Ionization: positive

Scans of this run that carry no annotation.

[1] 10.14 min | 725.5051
**over 70%** 685.4373
**30 to 70%** 686.4428
**10 to 30%** 725.5027	663.4581
**up to 10%** 687.4408	723.5086	722.5685	722.5012	607.3897	721.8221	664.4499	495.2799	722.2310

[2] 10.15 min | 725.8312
**over 70%** 685.4382
**30 to 70%** 686.4431	725.8314
**up to 10%** 687.4407	663.4538	551.3196	707.4594	723.5743	722.1492	664.4651	724.2979	685.5184	143.1005	333.1902	383.1517	569.3754	706.1513	722.4924

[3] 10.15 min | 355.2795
**over 70%** 355.2811
**up to 10%** 340.3461	181.0808	273.1374	221.0862	80.9468	190.8998	296.1650	353.3226	217.1186	129.0536	353.2227

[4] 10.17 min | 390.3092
**over 70%** 390.3094
**up to 10%** 107.9680	167.9874	269.2506	323.0541	348.9718	375.3123

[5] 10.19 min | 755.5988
**over 70%** 755.5966
**10 to 30%** 753.6011	740.8833	553.4279	753.1876	390.3041	642.9266	482.8122
**up to 10%** 197.1077	752.5110	752.5933	706.0231	525.2380	753.4443	132.9789	230.1127	257.0929	481.3174

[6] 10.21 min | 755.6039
**over 70%** 755.5984
**10 to 30%** 752.9680	175.1312	711.5427	682.7370	754.0156	747.8992	693.4022	411.2722	507.3756	706.9577	125.0689	305.1639	726.1890	753.0451	205.0746	220.0123	560.7026

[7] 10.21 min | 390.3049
**over 70%** 390.3090
**up to 10%** 367.0302	120.9876	123.0559	230.0229	349.0109	224.0205	163.1499	293.1195	266.1085	333.2199	323.1624	371.2162	113.0567	350.9586	154.9772

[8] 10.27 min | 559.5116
**over 70%** 559.5162
**30 to 70%** 281.2953
**10 to 30%** 282.2744
**up to 10%** 557.3013	491.1685	391.0083	262.1460	283.2843	321.1947	423.3811	335.1831	503.3907	525.9299	104.1122	226.9506	557.2617	542.2903	247.0074

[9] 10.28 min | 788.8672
**over 70%** 788.8710
**10 to 30%** 740.1665	295.1616	346.2263	259.1781	785.8449	482.7495	193.0171
**up to 10%** 732.6523	361.0861	641.4335	786.1718	190.9689	287.1450	350.0374	115.0756	326.1808	616.5233

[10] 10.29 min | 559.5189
**over 70%** 559.5204
**10 to 30%** 281.2932	282.2793
**up to 10%** 557.3541	557.4575	537.8923	421.9504	390.2258	283.0873	355.7975	511.3307	307.9742	251.1224	346.7221	195.1088	427.2975	197.1208	191.1112

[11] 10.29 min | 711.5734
**over 70%** 711.5781
**10 to 30%** 641.5057	708.4819
**up to 10%** 493.4196	709.1199	90.9773	309.1679	642.5051	668.7437	709.4018	688.1190	311.8817	456.3184	689.9464	708.7982	303.2116	399.3325	97.0879

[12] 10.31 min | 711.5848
**over 70%** 709.5513
**30 to 70%** 108.0857	285.1851	709.4926	709.0183	251.1650	255.0855	707.9839	708.8278	327.0585	195.1475	389.2745	709.5936	454.0345	505.3423	514.5195	379.0851	396.3553

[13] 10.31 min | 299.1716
**over 70%** 253.1772
**30 to 70%** 256.0897	283.8754	217.0997	247.9816	255.1342	170.9730	249.9870	233.0240	228.9061

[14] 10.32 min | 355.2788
**over 70%** 355.2820
**up to 10%** 353.3513	353.2652	309.1461	271.8320	269.1367	213.0118	353.2255	323.1405	178.9952	293.0979	190.9023

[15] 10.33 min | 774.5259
**over 70%** 774.5290
**30 to 70%** 770.6278
**10 to 30%** 771.6240	721.4937	339.8893	605.4108	770.5274
**up to 10%** 553.9798	604.9896	715.5136	341.0192	561.3599	110.0760	179.0667	318.2285	583.3407	772.6187	99.0791

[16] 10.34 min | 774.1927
**over 70%** 774.1935
**30 to 70%** 770.6307
**10 to 30%** 771.6355	771.5694	310.1781	299.0730	746.5845	641.5147	768.0849	400.8323
**up to 10%** 484.9153	677.4494	199.0241	584.4210	217.1127	250.1515	276.1443	279.1561

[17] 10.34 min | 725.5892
**over 70%** 725.5909
**30 to 70%** 685.4351
**10 to 30%** 686.4393	688.4907	722.4619	551.3390	723.5308	723.8312
**up to 10%** 309.2900	466.8311	721.6655	498.1856	723.4697	380.2425	525.8683	723.0067	723.6004	415.2767

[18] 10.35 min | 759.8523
**over 70%** 759.8595
**10 to 30%** 757.1895	589.4844	302.2151	756.1874	712.2344	757.6106	757.5589	714.9627	334.9836	726.1735
**up to 10%** 391.2853	717.9755	758.2404	101.0733	132.9892	273.1835	265.1398

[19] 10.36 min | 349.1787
**over 70%** 349.1837
**up to 10%** 347.1761	132.9823	198.1267	183.0223	309.0185	151.0992	161.0610	174.0108	175.0719

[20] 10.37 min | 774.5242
**over 70%** 774.5332
**10 to 30%** 770.6263	771.6212	772.8802	318.1466	754.4944
**up to 10%** 715.4096	157.1349	518.8752	332.0046	574.3867	347.1860	725.8123	489.8226	573.8964	598.3889	690.0074	400.9744

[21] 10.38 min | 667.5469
**over 70%** 667.5502
**up to 10%** 439.2027	191.1069	273.1767	607.3879	394.7626	665.0449	369.3288	281.1463	637.4348	123.0404	665.4550	383.1065	495.8400	581.4428	393.3015	433.2697	654.4564

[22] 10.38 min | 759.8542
**over 70%** 759.8527
**10 to 30%** 757.6003	740.1932	447.2914
**up to 10%** 286.8570	714.8030	358.0834	101.0705	254.1694	350.1624	483.2635	611.4023	621.4298	169.0047	525.8571	544.1019	628.5599	724.1011

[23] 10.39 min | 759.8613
**over 70%** 759.8536
**10 to 30%** 757.6039	99.0803	298.1585	757.5033	445.2914	379.0377	113.0756	758.3165	610.6107	721.2348	758.1987	611.9284	627.3021	283.0824	325.2190	611.4012	756.5889

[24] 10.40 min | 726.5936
**over 70%** 726.5997
**30 to 70%** 686.4381	685.4368	724.5375
**10 to 30%** 724.8438	687.4413	701.1714	621.4105	117.0945	312.3019	455.2180	251.1189	724.4846	521.0917	723.0817	234.8273	724.3749	706.7479

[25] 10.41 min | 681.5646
**over 70%** 681.5648
**10 to 30%** 679.5865	615.4457	678.4554
**up to 10%** 283.2871	436.2336	179.1124	667.2144	293.1537	615.5048	249.1372	635.2734	367.1706	494.6943	569.3269	674.1675	106.9663	292.9084

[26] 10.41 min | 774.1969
**over 70%** 774.2004
**30 to 70%** 770.6354
**10 to 30%** 771.6339	771.4355	706.6390	730.9941	297.1874	452.7520	482.3157	360.7438	732.9972	742.4731	267.1185	431.2078	212.0989	421.0071	517.4028	120.9867

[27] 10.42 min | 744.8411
**over 70%** 744.8438
**10 to 30%** 737.8551	741.5106	233.1779	380.2397	488.3078	496.3492	686.1647	741.9288	137.0596	742.7327	315.1091	153.0536	737.4829	312.2096	559.5063	740.5316	541.0603

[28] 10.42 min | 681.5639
**over 70%** 681.5699
**10 to 30%** 615.5151
**up to 10%** 677.9614	678.2104	282.1342	511.9682	678.6880	679.1989	345.1960	651.9180	223.0572	284.0352	615.4756	221.0066	447.3163	637.9773	319.1721	442.6855

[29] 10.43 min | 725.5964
**over 70%** 725.5887
**10 to 30%** 685.4377
**up to 10%** 686.4437	723.4713	311.8726	200.1113	723.0986	438.7876	334.2808	403.2253	723.5864	723.6909	389.2575	397.1010	722.3864	410.9700	472.0752	641.4331

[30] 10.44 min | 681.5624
**over 70%** 681.5634
**up to 10%** 365.2220	679.5443	658.2143	215.0156	663.4645	628.5309	297.2848	511.0108	176.9727	453.8783	561.3884	431.2751	517.2734	619.0169	679.4650	80.9465	200.9689

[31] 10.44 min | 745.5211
**over 70%** 745.5186
**30 to 70%** 743.5234
**10 to 30%** 267.1743	703.0212	743.7490	585.1993	644.0937	337.2229	725.4944	271.1472	710.4563	156.9469	720.3136	272.1565	426.4041	621.4288	685.9827	704.4875

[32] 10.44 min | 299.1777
**over 70%** 297.2405	253.1808	97.0693
**30 to 70%** 239.1488	205.9066	177.1124	123.0409	257.9904	282.2696	293.9972	153.0673	242.0998	129.9858	297.1651	191.9796	256.9322

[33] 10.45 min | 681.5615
**over 70%** 681.5635
**up to 10%** 460.1136	177.1151	679.4818	589.7289	129.9844	173.0782	416.1070	351.2115	614.9568	661.6506	679.0415	335.1483	294.9486	463.1351	493.2579	197.0569	554.3372

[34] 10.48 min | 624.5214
**over 70%** 622.0291
**up to 10%** 624.5301	540.0030	245.9326

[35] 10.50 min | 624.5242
**over 70%** 622.0284
**up to 10%** 624.5240	540.0055	245.9341

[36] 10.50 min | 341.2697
**over 70%** 341.2681
**10 to 30%** 339.2564
**up to 10%** 302.0775	90.9780	209.0644	300.9867	207.0272	80.9475	241.1431	276.1386	133.9753	255.0001	170.9440	194.0950	339.1936
